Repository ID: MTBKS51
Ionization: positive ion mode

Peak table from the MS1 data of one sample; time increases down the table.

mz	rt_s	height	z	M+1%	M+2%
340.080	79	4.4e1	-	-	-
340.087	79	5.7e1	-	-	-
104.109	80	3.6e1	-	-	-
128.953	81	4.6e1	-	-	-
263.019	82	3.5e1	-	-	-
133.036	84	6.4e1	-	-	-
362.016	85	6.8e1	-	-	-
362.011	85	5.0e1	-	-	-
251.074	86	1.0e2	-	-	-
346.054	86	6.1e1	-	-	-
291.078	86	3.8e1	-	-	-
150.062	86	1.2e2	1	14	-
361.003	86	5.7e1	-	-	-
233.064	87	1.5e2	1	16	-
615.176	87	1.4e2	-	-	-
308.524	87	1.3e2	-	-	-
162.027	87	1.2e2	-	-	-
340.086	87	1.0e2	-	-	-
308.601	87	5.9e1	-	-	-
668.081	87	5.2e1	-	-	-
290.089	87	4.9e1	-	-	-
311.102	87	6.3e1	-	-	-
664.115	88	1.3e2	1	28	-
346.049	88	5.4e1	-	-	-
665.130	88	3.9e1	-	-	-
482.111	89	1.3e2	-	-	-
143.965	91	3.5e1	-	-	-
186.963	92	3.6e1	-	-	-
141.963	94	1.7e2	-	-	-
256.969	99	4.5e1	-	-	-
211.970	100	9.6e1	-	-	-
117.939	103	4.5e1	-	-	-
130.053	107	8.2e1	-	-	-
190.077	108	3.7e1	-	-	-
184.984	109	3.6e1	-	-	-
322.106	110	3.4e1	-	-	-
309.031	111	3.5e1	-	-	-
312.134	112	8.4e1	-	-	-
182.086	113	1.3e2	-	-	-
165.059	113	7.9e1	-	-	-
136.078	113	3.7e1	-	-	-
166.077	114	5.4e1	-	-	-
332.141	115	1.0e2	-	-	-
241.161	115	3.9e1	-	-	-
241.157	116	4.4e1	-	-	-
130.013	117	3.8e1	-	-	-
268.111	118	5.7e1	-	-	-
138.096	120	8.2e1	-	-	-
182.977	120	3.5e1	-	-	-
473.211	121	5.5e1	-	-	-
180.074	122	5.0e1	-	-	-
164.079	122	1.5e2	-	-	-
116.074	122	9.2e1	-	-	-
148.057	122	7.5e1	-	-	-
149.050	122	5.4e1	-	-	-
152.063	122	4.4e1	-	-	-
392.119	124	4.5e1	-	-	-
111.024	129	3.5e1	-	-	-
180.093	130	1.7e2	-	-	-
124.042	131	1.8e2	-	-	-
286.100	131	4.5e1	-	-	-
154.984	135	3.8e1	-	-	-
146.063	142	1.2e2	-	-	-
209.050	144	9.7e1	-	-	-
180.070	144	5.9e1	-	-	-
192.071	145	7.2e1	-	-	-
508.150	145	5.9e1	-	-	-
164.075	145	1.0e2	-	-	-
138.061	147	7.0e1	-	-	-
125.029	147	4.8e1	-	-	-
102.017	148	4.0e1	-	-	-
186.962	149	7.0e1	-	-	-
461.965	152	7.6e1	-	-	-
127.044	152	6.0e1	-	-	-
432.000	152	4.6e1	-	-	-
167.097	153	8.4e1	-	-	-
158.086	157	8.5e1	-	-	-
384.118	158	1.4e2	1	25	-
358.093	158	6.2e1	-	-	-
342.114	158	4.6e1	-	-	-
220.123	162	1.5e2	-	-	-
130.012	162	5.7e1	-	-	-
279.111	162	3.5e1	-	-	-
125.027	164	1.1e2	-	-	-
206.051	164	3.9e1	-	-	-
102.016	165	5.1e1	-	-	-
453.061	169	4.2e1	-	-	-
192.146	174	1.9e2	-	-	-
158.008	176	1.2e2	-	-	-
213.041	178	3.4e1	-	-	-
244.982	179	3.8e1	-	-	-
130.070	182	5.6e1	-	-	-
141.964	182	1.1e2	-	-	-
128.956	182	8.0e1	-	-	-
298.103	183	6.8e1	-	-	-
102.020	184	4.4e1	-	-	-
392.152	187	1.7e2	-	-	-
334.041	189	9.3e1	-	-	-
379.073	189	3.7e1	-	-	-
117.096	189	3.5e1	-	-	-
